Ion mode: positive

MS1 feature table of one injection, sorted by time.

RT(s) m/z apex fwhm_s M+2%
379 291.617 7.9e3 5 -
379 773.452 6.9e3 3 -
379 268.824 5.7e3 3 -
379 314.029 5.4e3 4 -
380 351.201 1.4e4 4 -
380 374.187 1.3e4 4 -
380 277.665 1.2e4 6 -
380 543.273 7.9e3 3 -
380 275.634 7.3e3 5 -
380 595.263 7.1e3 5 -
380 296.056 7.1e3 5 -
380 136.931 5.9e3 5 -
380 765.975 3.0e4 4 -
380 775.985 2.7e4 3 -
380 564.315 2.3e4 5 -
380 289.177 2.0e4 4 -
380 565.785 1.3e4 4 -
380 598.277 1.2e4 6 -
380 557.288 7.6e3 4 -
380 768.002 6.7e3 3 -
380 482.316 5.9e3 3 -
380 797.475 1.3e4 4 -
380 240.099 1.2e4 5 -
380 788.983 8.5e3 4 -
381 597.282 3.5e4 6 -
381 559.382 1.5e4 4 -
381 602.274 7.9e3 6 -
381 424.338 7.0e3 3 -
381 665.262 4.4e3 4 -
381 301.634 1.6e4 6 -
381 570.353 1.3e4 4 -
381 272.666 1.2e4 3 -
381 318.612 8.3e3 5 -
381 521.331 8.3e3 2 -
381 318.117 8.1e3 7 -
381 586.305 6.5e3 6 -
381 424.342 5.9e3 4 -
381 778.983 5.9e3 2 -
381 576.655 5.8e3 2 -
381 520.833 5.0e3 3 -
381 522.589 3.6e4 2 -
381 604.435 6.1e3 4 -
381 504.344 5.9e3 3 -
381 435.309 5.3e3 4 -
381 618.247 4.5e3 3 -
381 606.307 1.7e4 3 -
381 603.298 1.7e4 3 23
381 532.619 9.4e3 2 -
381 333.332 8.1e3 3 -
381 322.630 8.0e3 3 -
381 553.311 7.2e3 3 -
382 332.331 3.5e4 3 -
382 471.331 3.3e4 3 -
382 400.703 1.4e4 2 -
382 560.412 1.2e4 4 -
382 299.166 7.5e3 5 -
382 488.583 9.8e3 2 -
382 509.286 8.0e3 3 -
382 611.249 4.4e3 5 -
382 306.127 4.3e3 6 -
382 516.386 1.9e4 3 -
382 408.291 1.0e4 3 -
382 123.040 9.0e3 6 -
382 555.293 5.7e3 5 -
383 472.361 3.1e4 3 -
383 81.520 2.0e4 7 -
383 90.507 1.5e4 6 -
383 271.154 1.2e4 3 -
383 437.204 7.4e3 3 -
383 465.259 6.5e3 3 -
383 315.180 5.9e3 4 -
383 405.471 5.7e3 2 -
383 239.962 5.0e3 3 -
383 383.278 3.1e4 4 -
383 428.333 2.5e4 4 -
383 214.918 2.3e4 4 -
383 384.307 1.1e4 3 -
383 167.012 7.6e3 5 -
383 112.977 7.2e3 6 -
383 356.278 6.7e3 4 -
383 255.942 5.9e3 3 -
383 156.040 5.3e3 6 -
383 239.966 4.7e3 5 -
383 124.086 2.6e4 6 -
383 142.976 1.8e4 5 -
383 84.959 1.8e4 5 -
383 317.208 1.3e4 3 -
383 337.273 1.3e4 5 -
383 110.008 1.0e4 5 -
383 547.233 7.5e3 3 -
383 531.267 6.8e3 3 -
383 255.945 6.0e3 3 -
383 158.960 4.3e3 6 -
384 214.088 3.6e4 7 -
384 97.991 2.4e4 6 -
384 473.266 1.4e4 5 -
384 143.995 1.0e4 4 -
384 61.008 6.4e3 6 -
384 128.018 5.4e3 5 -
384 82.014 4.4e3 6 -
384 99.512 4.4e3 6 -
384 227.127 4.3e3 4 -
384 158.026 2.2e4 7 -
384 303.231 9.2e3 3 -
384 626.373 7.4e3 2 -
384 91.504 5.7e3 7 -
384 507.800 5.6e3 4 -
384 530.323 5.0e3 3 -
384 279.096 1.0e4 3 -
385 725.555 7.5e3 3 -
385 470.383 6.9e3 3 -
385 586.239 5.9e3 3 -
385 594.350 5.5e3 2 -
385 596.365 4.5e3 3 -
385 629.314 1.9e4 2 -
385 278.604 1.3e4 3 -
385 284.330 1.1e4 3 -
385 301.606 1.1e4 3 -
385 581.251 6.8e3 3 -
386 366.176 4.6e3 3 -
386 287.608 4.4e3 4 -
386 564.260 4.3e3 3 -
386 518.758 1.7e4 2 -
386 536.229 1.5e4 3 40
386 510.270 1.2e4 2 -
386 268.633 1.0e4 2 -
386 252.643 7.6e3 3 -
386 477.219 6.9e3 2 -
386 475.432 5.8e3 2 -
386 644.262 5.3e3 11 -
386 457.203 3.2e4 2 -
386 498.230 2.7e4 3 -
386 481.930 2.1e4 3 -
386 539.279 1.8e4 3 -
386 502.518 1.4e4 3 -
386 462.518 1.2e4 2 -
386 314.642 5.8e3 5 -
386 954.512 5.6e3 3 -
386 261.626 5.3e3 3 -
386 265.253 5.3e3 3 -
386 308.294 3.7e4 3 -
386 322.631 1.5e4 11 -
386 981.581 1.4e4 2 30
386 778.931 1.3e4 3 -
386 491.796 1.2e4 2 -
386 419.252 9.4e3 4 -
386 508.757 5.0e3 3 -
387 512.316 2.6e4 3 -
387 623.298 1.2e4 11 -
387 486.268 1.0e4 3 -
387 529.292 8.0e3 3 -
387 321.209 6.0e3 6 -
387 791.969 4.7e3 3 -
387 426.566 2.6e4 3 -
387 489.776 6.6e3 3 -
387 372.347 4.8e3 3 -
387 757.920 1.6e4 2 -
387 282.652 1.1e4 6 -
387 894.494 6.2e3 3 -
387 280.959 6.0e3 4 -
387 498.787 5.5e3 3 -
387 476.368 4.3e3 2 -
388 917.594 3.1e4 3 15
388 470.291 1.7e4 3 -
388 939.569 1.1e4 3 35
388 497.752 7.9e3 6 -
388 373.873 7.3e3 4 -
388 912.502 6.4e3 3 -
388 976.566 5.2e3 3 -
388 961.572 4.7e3 4 -
388 523.000 3.6e4 2 -
388 802.000 1.7e4 3 -
388 738.950 7.7e3 3 -
388 550.314 7.3e3 4 -
388 290.639 6.8e3 4 -
388 288.642 5.6e3 4 -
388 476.375 4.6e3 3 -
388 184.072 2.7e4 4 -
388 526.887 2.0e4 3 -
388 533.840 1.4e4 3 -
388 240.099 7.8e3 8 -
388 715.896 7.7e3 4 -
388 590.331 7.6e3 6 -
388 802.999 7.1e3 3 -
388 525.573 6.0e3 2 -
389 875.584 3.7e4 3 13
389 736.913 1.9e4 3 -
389 239.636 1.5e4 5 -
389 759.970 1.2e4 3 -
389 395.255 1.2e4 4 -
389 533.347 1.0e4 2 -
389 442.535 1.0e4 2 -
389 770.963 9.9e3 3 -
389 728.930 9.2e3 3 -
389 509.286 8.3e3 3 -
389 998.089 8.2e3 3 -
389 499.529 7.5e3 3 -
389 501.298 6.1e3 3 -
389 374.208 4.4e3 4 -
389 417.236 3.5e4 4 -
